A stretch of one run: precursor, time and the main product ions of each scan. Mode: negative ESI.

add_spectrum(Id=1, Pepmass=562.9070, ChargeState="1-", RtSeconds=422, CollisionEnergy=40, msms=[(201.071, 387), (202.079, 999), (202.103, 43), (203.033, 23), (203.087, 946), (219.081, 26), (295.809, 21), (313.822, 33), (544.900, 38), (562.910, 22)])

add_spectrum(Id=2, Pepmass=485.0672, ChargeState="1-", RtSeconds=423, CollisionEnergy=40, msms=[(59.014, 49), (137.905, 22), (157.962, 22), (201.019, 21), (201.071, 500), (202.079, 950), (203.087, 999), (219.082, 31), (261.041, 33), (401.890, 21)])

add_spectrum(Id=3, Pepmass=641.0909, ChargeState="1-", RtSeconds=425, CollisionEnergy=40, msms=[(51.049, 29), (53.008, 30), (57.975, 33), (106.977, 29), (201.072, 508), (202.079, 999), (203.087, 952), (285.832, 29), (334.099, 31), (364.710, 27), (375.368, 30), (531.311, 33)])

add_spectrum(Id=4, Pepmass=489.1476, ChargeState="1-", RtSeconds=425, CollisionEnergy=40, msms=[(58.934, 29), (145.098, 66), (201.072, 482), (202.079, 999), (203.087, 911), (262.039, 51), (348.122, 87), (401.474, 30)])

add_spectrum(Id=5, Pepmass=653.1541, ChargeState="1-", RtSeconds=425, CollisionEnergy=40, msms=[(137.895, 31), (145.099, 107), (201.072, 516), (202.055, 30), (202.079, 999), (203.087, 997), (204.032, 36), (227.101, 51), (252.735, 35), (373.861, 32), (552.431, 36)])

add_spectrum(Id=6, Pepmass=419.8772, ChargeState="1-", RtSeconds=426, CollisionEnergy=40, msms=[(196.068, 29), (199.852, 53), (201.071, 482), (202.079, 912), (203.087, 999), (216.060, 29), (275.788, 99), (300.683, 29)])

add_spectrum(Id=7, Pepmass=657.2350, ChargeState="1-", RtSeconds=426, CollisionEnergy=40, msms=[(51.936, 27), (95.127, 26), (145.099, 90), (201.072, 423), (202.079, 983), (203.052, 30), (203.087, 999), (324.388, 32), (348.122, 30)])

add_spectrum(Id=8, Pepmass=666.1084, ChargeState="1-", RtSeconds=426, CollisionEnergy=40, msms=[(59.014, 41), (152.060, 27), (201.071, 450), (202.079, 966), (203.087, 999), (273.877, 30), (644.308, 32)])

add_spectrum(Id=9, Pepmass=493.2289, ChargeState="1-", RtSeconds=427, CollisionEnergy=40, msms=[(145.098, 46), (201.072, 487), (202.079, 896), (203.087, 999), (204.033, 22), (219.082, 30), (348.122, 37)])

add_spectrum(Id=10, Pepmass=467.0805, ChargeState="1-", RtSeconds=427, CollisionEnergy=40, msms=[(78.959, 25), (201.072, 500), (202.053, 22), (202.079, 942), (203.053, 24), (203.087, 999), (219.083, 27), (299.991, 30)])

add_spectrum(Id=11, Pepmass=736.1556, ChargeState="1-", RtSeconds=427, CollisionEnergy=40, msms=[(201.072, 420), (202.079, 976), (203.087, 999), (219.081, 32)])

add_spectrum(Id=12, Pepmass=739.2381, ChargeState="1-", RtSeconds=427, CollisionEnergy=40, msms=[(145.099, 62), (201.072, 491), (202.079, 845), (202.978, 21), (203.087, 999), (219.081, 26)])

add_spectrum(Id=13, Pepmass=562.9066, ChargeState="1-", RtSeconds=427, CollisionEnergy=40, msms=[(78.959, 21), (201.071, 441), (202.079, 956), (203.087, 999), (313.819, 29), (544.901, 33)])

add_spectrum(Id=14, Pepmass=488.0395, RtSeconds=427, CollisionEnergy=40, msms=[(175.862, 36), (201.072, 432), (202.079, 898), (203.053, 21), (203.087, 999), (219.083, 31)])

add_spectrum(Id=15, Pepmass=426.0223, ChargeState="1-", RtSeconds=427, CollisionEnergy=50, msms=[(78.959, 47), (201.072, 460), (202.079, 957), (202.978, 37), (203.087, 999), (219.084, 22)])

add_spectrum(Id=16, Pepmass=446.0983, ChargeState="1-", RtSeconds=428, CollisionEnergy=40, msms=[(201.071, 458), (202.079, 867), (202.978, 21), (203.087, 999), (219.082, 26), (299.993, 30)])

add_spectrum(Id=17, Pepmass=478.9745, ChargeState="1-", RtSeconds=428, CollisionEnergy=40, msms=[(201.071, 487), (202.053, 21), (202.079, 982), (202.979, 26), (203.087, 999), (219.081, 30), (222.147, 21)])

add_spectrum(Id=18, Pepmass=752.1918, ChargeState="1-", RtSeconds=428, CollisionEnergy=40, msms=[(145.099, 25), (201.072, 444), (202.079, 951), (203.087, 999), (219.083, 33)])

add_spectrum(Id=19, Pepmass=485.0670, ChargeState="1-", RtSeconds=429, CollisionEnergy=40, msms=[(59.014, 39), (201.071, 436), (202.079, 985), (202.978, 24), (203.087, 999), (219.082, 20)])

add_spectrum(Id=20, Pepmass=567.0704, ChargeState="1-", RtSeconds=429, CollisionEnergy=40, msms=[(59.014, 27), (145.098, 25), (201.072, 431), (202.053, 24), (202.079, 937), (202.978, 20), (203.087, 999), (535.599, 20)])

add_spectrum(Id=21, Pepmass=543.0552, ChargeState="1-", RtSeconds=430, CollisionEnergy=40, msms=[(201.072, 436), (202.079, 999), (203.087, 978), (410.994, 21), (471.233, 21)])

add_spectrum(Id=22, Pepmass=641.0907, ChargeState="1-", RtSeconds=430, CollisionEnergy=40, msms=[(201.071, 442), (201.093, 31), (202.079, 991), (202.978, 35), (203.087, 999)])

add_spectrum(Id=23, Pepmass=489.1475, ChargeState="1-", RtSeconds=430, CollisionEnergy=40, msms=[(117.896, 21), (145.099, 62), (201.071, 413), (202.056, 20), (202.079, 937), (202.979, 29), (203.087, 999), (219.083, 27), (262.038, 23), (348.123, 29), (408.145, 23)])

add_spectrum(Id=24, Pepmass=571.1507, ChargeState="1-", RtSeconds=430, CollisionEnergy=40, msms=[(145.099, 44), (201.072, 528), (202.079, 965), (202.980, 22), (203.053, 28), (203.087, 999), (203.122, 26), (219.083, 28), (262.038, 34)])

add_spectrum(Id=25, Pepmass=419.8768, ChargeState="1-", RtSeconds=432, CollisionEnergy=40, msms=[(199.851, 22), (201.071, 477), (202.079, 998), (202.978, 34), (203.034, 22), (203.087, 999), (219.081, 36), (275.788, 38)])

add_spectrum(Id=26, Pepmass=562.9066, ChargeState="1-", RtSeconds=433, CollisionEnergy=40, msms=[(201.072, 422), (202.079, 969), (202.977, 24), (203.087, 999), (313.823, 30)])

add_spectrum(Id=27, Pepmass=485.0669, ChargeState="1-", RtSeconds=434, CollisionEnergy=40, msms=[(59.014, 65), (201.034, 21), (201.072, 450), (202.079, 953), (202.978, 20), (203.087, 999), (219.082, 26), (261.038, 22)])

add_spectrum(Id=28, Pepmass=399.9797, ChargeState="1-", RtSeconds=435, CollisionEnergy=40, msms=[(59.014, 61), (201.072, 478), (202.053, 25), (202.079, 999), (202.977, 32), (203.053, 28), (203.087, 970), (219.081, 30), (235.975, 43)])

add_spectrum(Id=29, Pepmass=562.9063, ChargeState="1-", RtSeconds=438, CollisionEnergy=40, msms=[(201.072, 470), (201.985, 20), (202.053, 43), (202.079, 959), (202.978, 26), (203.087, 999), (219.083, 21), (295.759, 20)])

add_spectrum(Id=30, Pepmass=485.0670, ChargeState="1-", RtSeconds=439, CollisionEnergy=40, msms=[(59.014, 65), (80.085, 29), (143.851, 29), (201.071, 447), (202.079, 999), (203.087, 990), (261.040, 30), (350.348, 29), (417.752, 32)])

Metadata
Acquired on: Thermo Orbitrap Exploris 120
Run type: pooled QC
This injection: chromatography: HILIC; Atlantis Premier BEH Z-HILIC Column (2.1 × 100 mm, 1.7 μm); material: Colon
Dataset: Metabolic Flux Analysis of Glycolysis and the Pentose Phosphate Pathway Using U-¹³C-Glucose Stable Isotope Tracing in WT type and TIGAR-knockout HIEC-6 cells
Accession: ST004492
